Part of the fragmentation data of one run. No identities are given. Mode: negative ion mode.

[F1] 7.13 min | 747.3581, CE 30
m/z 699.342, 13 | 747.349, 100.

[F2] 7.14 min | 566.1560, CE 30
m/z 61.989, 100 | 179.060, 5 | 504.156, 3 | 506.168, 2 | 566.159, 8.

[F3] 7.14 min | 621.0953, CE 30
m/z 116.927, 100.

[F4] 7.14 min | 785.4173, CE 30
m/z 741.404, 13 | 785.420, 100.

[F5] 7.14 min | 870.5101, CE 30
m/z 826.470, 10 | 870.506, 100.

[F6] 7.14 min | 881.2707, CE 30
m/z 141.018, 5 | 870.491, 13 | 881.274, 100.

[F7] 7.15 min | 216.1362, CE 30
m/z 61.989, 100.

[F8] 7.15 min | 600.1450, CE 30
m/z 95.977, 35 | 440.133, 100.

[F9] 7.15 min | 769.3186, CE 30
m/z 265.146, 100.

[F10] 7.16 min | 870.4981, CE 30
m/z 826.489, 100.

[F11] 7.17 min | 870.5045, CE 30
m/z 826.491, 3 | 870.509, 100.

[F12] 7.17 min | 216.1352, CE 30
m/z 172.152, 100.

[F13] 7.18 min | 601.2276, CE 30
m/z 227.086, 2 | 244.103, 3 | 265.146, 11 | 455.158, 16 | 513.199, 10 | 518.818, 7 | 584.216, 3 | 601.230, 100.

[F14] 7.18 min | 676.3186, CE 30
m/z 676.321, 100.

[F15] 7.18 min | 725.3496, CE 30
m/z 707.348, 100 | 725.339, 59 | 725.357, 51.

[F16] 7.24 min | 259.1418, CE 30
m/z 59.014, 34 | 95.028, 27 | 113.037, 6 | 117.004, 18 | 131.082, 13 | 145.100, 61 | 151.025, 28 | 156.115, 28 | 174.942, 7 | 180.947, 23 | 180.982, 15 | 196.915, 71 | 199.174, 24 | 214.915, 25 | 223.940, 25 | 225.025, 8 | 225.920, 17 | 227.082, 8 | 240.916, 100.

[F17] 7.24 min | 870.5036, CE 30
m/z 808.162, 3 | 826.495, 6 | 870.505, 100.

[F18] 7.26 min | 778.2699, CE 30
m/z 61.989, 10 | 747.355, 7 | 778.276, 100.

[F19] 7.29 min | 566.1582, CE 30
m/z 59.016, 2 | 61.989, 100 | 161.046, 6 | 383.124, 3 | 566.153, 4.

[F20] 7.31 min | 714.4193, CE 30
m/z 59.017, 2 | 141.012, 2 | 570.045, 2 | 643.722, 2 | 714.422, 100.

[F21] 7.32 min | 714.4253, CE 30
m/z 652.822, 35 | 714.434, 100.

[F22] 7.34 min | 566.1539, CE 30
m/z 61.989, 100.

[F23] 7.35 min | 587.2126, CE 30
m/z 59.017, 1 | 227.081, 7 | 244.108, 6 | 341.127, 7 | 358.146, 9 | 472.178, 9 | 569.213, 19 | 570.193, 5 | 587.214, 100.

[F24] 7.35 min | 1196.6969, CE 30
m/z 1196.443, 4 | 1196.613, 4 | 1196.661, 11 | 1196.701, 100 | 1196.755, 22.

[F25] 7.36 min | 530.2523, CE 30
m/z 59.013, 4 | 124.042, 2 | 128.041, 2 | 313.141, 20 | 313.158, 11 | 468.255, 34 | 486.284, 15 | 486.867, 4 | 512.259, 20 | 530.260, 100.

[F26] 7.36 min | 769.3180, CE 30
m/z 265.146, 100 | 769.325, 39.

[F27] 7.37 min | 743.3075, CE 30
m/z 59.011, 1 | 141.019, 1 | 370.123, 1 | 515.213, 1 | 563.078, 1 | 623.066, 1 | 641.250, 3 | 672.262, 3 | 699.375, 1 | 725.299, 4 | 725.413, 4 | 726.256, 2 | 743.312, 100.

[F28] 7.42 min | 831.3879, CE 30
m/z 141.016, 1 | 542.256, 1 | 640.252, 1 | 711.077, 2 | 716.448, 1 | 738.170, 2 | 756.355, 2 | 769.779, 1 | 813.368, 12 | 813.392, 6 | 831.389, 100.

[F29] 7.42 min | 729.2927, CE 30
m/z 59.013, 1 | 59.021, 1 | 61.988, 1 | 141.010, 1 | 711.288, 3 | 712.275, 3 | 729.299, 100.

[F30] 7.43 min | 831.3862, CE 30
m/z 640.239, 2 | 813.361, 5 | 813.387, 6 | 813.415, 1 | 828.718, 2 | 831.385, 100.

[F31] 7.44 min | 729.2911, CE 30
m/z 141.017, 1 | 370.139, 1 | 484.174, 1 | 484.192, 1 | 623.789, 1 | 711.269, 1 | 712.276, 4 | 726.973, 1 | 729.295, 100.

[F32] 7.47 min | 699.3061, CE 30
m/z 141.019, 1 | 357.112, 1 | 421.195, 2 | 439.185, 2 | 439.202, 1 | 439.223, 1 | 456.211, 3 | 535.152, 1 | 536.207, 1 | 543.189, 1 | 655.326, 1 | 679.102, 1 | 681.302, 33 | 681.400, 1 | 681.426, 1 | 699.307, 100.

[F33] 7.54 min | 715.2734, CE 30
m/z 59.012, 4 | 61.987, 3 | 240.012, 5 | 240.240, 8 | 240.900, 6 | 241.073, 7 | 242.859, 3 | 613.792, 5 | 671.320, 13 | 697.289, 11 | 698.237, 11 | 715.264, 100.

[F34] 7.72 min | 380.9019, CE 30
m/z 59.015, 56 | 61.989, 14 | 174.987, 14 | 216.893, 26 | 216.943, 40 | 222.779, 21 | 223.171, 26 | 225.058, 21 | 225.258, 16 | 227.010, 15 | 236.907, 32 | 238.883, 28 | 238.937, 22 | 254.914, 66 | 260.869, 17 | 280.903, 66 | 298.905, 100 | 300.905, 25 | 318.874, 19 | 318.903, 59 | 318.937, 19 | 336.857, 32.

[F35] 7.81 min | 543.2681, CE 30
m/z 59.017, 2 | 126.021, 2 | 127.053, 1 | 141.017, 2 | 145.096, 3 | 224.099, 2 | 227.118, 1 | 255.111, 2 | 256.085, 2 | 269.144, 4 | 397.196, 7 | 401.130, 4 | 429.204, 6 | 509.201, 4 | 513.271, 1 | 526.211, 2 | 526.232, 8 | 526.258, 1 | 541.570, 1 | 543.262, 100.

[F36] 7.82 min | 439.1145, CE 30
m/z 265.147, 100 | 376.895, 2.

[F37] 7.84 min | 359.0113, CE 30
m/z 59.014, 100 | 61.989, 21 | 97.029, 14 | 173.012, 40 | 201.025, 37 | 214.911, 25 | 217.003, 50 | 232.951, 57 | 258.878, 23 | 258.919, 42 | 258.982, 49 | 260.888, 14 | 270.911, 67 | 276.849, 24 | 283.888, 15 | 296.860, 15 | 296.890, 48 | 298.882, 25 | 298.913, 15 | 316.835, 68 | 340.838, 31 | 340.913, 22.

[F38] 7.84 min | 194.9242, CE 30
m/z 76.971, 2 | 116.929, 19 | 159.893, 77 | 176.896, 100.

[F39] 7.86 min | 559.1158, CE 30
m/z 128.035, 3 | 265.148, 2 | 541.128, 14 | 559.112, 100.

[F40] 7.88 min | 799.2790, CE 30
m/z 415.151, 3 | 485.168, 2 | 679.069, 5 | 721.250, 2 | 739.256, 100 | 739.354, 4 | 755.399, 3.

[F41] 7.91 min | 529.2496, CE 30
m/z 131.044, 4 | 145.066, 4 | 225.050, 6 | 239.987, 3 | 240.962, 3 | 242.087, 4 | 242.858, 3 | 265.149, 4 | 268.149, 6 | 286.159, 17 | 300.188, 4 | 383.164, 3 | 397.214, 5 | 414.231, 10 | 446.937, 5 | 471.506, 5 | 485.296, 3 | 487.216, 4 | 512.211, 12 | 512.230, 7 | 512.256, 3 | 529.248, 100.

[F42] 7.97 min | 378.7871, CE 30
m/z 59.017, 42 | 78.960, 5 | 276.820, 10 | 276.849, 100 | 300.870, 52 | 360.875, 11 | 378.788, 70.

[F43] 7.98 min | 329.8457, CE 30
m/z 78.959, 15 | 158.927, 40 | 207.938, 10 | 225.051, 14 | 238.891, 92 | 260.869, 100 | 285.913, 12.

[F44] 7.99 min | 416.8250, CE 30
m/z 59.014, 3 | 238.893, 2 | 276.833, 7 | 317.878, 3 | 318.856, 5 | 336.869, 3 | 354.869, 5 | 356.805, 100 | 380.832, 5 | 380.910, 4.

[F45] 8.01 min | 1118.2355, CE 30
m/z 1038.280, 5 | 1118.247, 100.

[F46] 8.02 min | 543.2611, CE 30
m/z 59.016, 2 | 96.006, 2 | 127.054, 1 | 128.046, 1 | 141.017, 4 | 181.060, 1 | 225.054, 2 | 265.151, 5 | 269.138, 3 | 300.181, 11 | 397.197, 3 | 480.762, 10 | 506.813, 2 | 525.307, 3 | 526.226, 3 | 526.253, 3 | 543.263, 100.

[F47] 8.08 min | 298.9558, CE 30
m/z 59.015, 16 | 61.991, 10 | 78.963, 10 | 156.920, 16 | 156.982, 25 | 172.920, 12 | 172.962, 100 | 173.012, 10 | 174.941, 9 | 198.940, 10 | 210.928, 8 | 214.918, 11 | 214.927, 5 | 216.897, 8 | 216.954, 32 | 217.003, 37 | 223.025, 33 | 238.887, 22 | 254.891, 33 | 262.862, 12 | 280.875, 6 | 280.914, 9.

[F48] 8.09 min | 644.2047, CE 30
m/z 128.036, 1 | 257.080, 1 | 497.152, 2 | 515.170, 2 | 560.329, 1 | 582.212, 1 | 626.178, 2 | 626.200, 3 | 644.211, 100.

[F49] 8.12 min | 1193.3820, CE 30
m/z 1133.366, 100.

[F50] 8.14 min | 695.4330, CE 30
m/z 59.012, 4 | 141.012, 4 | 633.437, 4 | 633.760, 9 | 695.436, 100.

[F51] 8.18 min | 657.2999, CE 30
m/z 59.018, 2 | 241.081, 5 | 639.302, 5 | 657.303, 100.

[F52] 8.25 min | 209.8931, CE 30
m/z 78.959, 100 | 79.958, 5 | 80.966, 6 | 155.952, 4 | 158.930, 10.

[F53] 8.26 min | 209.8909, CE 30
m/z 59.012, 5 | 78.960, 100 | 80.966, 6 | 158.920, 12 | 158.931, 9.

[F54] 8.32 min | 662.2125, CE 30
m/z 161.049, 4 | 485.153, 5 | 491.151, 3 | 566.179, 4 | 572.166, 2 | 572.193, 3 | 572.692, 4 | 632.198, 100 | 632.699, 4 | 632.731, 2.

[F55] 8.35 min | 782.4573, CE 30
m/z 59.014, 1 | 141.020, 1 | 145.095, 1 | 689.321, 1 | 704.759, 2 | 711.735, 1 | 720.685, 1 | 779.948, 2 | 782.469, 100.

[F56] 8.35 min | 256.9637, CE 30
m/z 59.016, 29 | 78.959, 20 | 80.916, 7 | 82.955, 21 | 114.973, 12 | 130.951, 15 | 131.005, 18 | 132.928, 9 | 132.978, 22 | 150.938, 9 | 154.941, 14 | 154.953, 7 | 156.987, 36 | 158.921, 48 | 158.930, 10 | 160.977, 19 | 176.930, 48 | 178.981, 100 | 238.943, 24 | 238.968, 18.

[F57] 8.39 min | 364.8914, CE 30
m/z 59.014, 52 | 78.959, 11 | 87.011, 11 | 116.933, 13 | 194.938, 6 | 200.920, 32 | 200.957, 11 | 201.025, 11 | 220.932, 6 | 222.900, 12 | 232.925, 12 | 238.886, 12 | 238.935, 100 | 250.908, 19 | 266.939, 26 | 274.886, 87 | 280.880, 13 | 282.869, 54 | 282.885, 80 | 282.927, 54 | 292.898, 48 | 320.887, 29.

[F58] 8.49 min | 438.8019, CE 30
m/z 265.147, 100 | 340.831, 4.

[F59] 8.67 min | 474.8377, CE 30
m/z 59.014, 19 | 358.944, 23 | 396.807, 37 | 412.820, 100 | 412.831, 25 | 412.871, 25 | 413.830, 63 | 430.818, 51 | 438.838, 52 | 456.823, 99 | 456.839, 53.

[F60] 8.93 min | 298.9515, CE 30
m/z 59.014, 29 | 78.960, 96 | 158.926, 100 | 172.907, 22 | 172.963, 84 | 173.012, 21 | 198.996, 42 | 202.973, 24 | 214.921, 55 | 216.957, 15 | 217.001, 25 | 223.032, 94 | 226.945, 46 | 226.985, 19 | 238.889, 58 | 238.903, 24 | 260.862, 90 | 262.859, 40 | 262.875, 19 | 280.871, 76 | 280.904, 28 | 298.951, 51.

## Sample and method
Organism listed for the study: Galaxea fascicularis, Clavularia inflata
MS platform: ABI Sciex 6600 TripleTOF
Run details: method: HILIC, negative mode; treatment: control (27 °C); time: 72 h; material: whole coral holobiont; chromatography: HILIC; ACQUITY UPLC BEH Amide (100 x 2.1mm,1.7um)
Study: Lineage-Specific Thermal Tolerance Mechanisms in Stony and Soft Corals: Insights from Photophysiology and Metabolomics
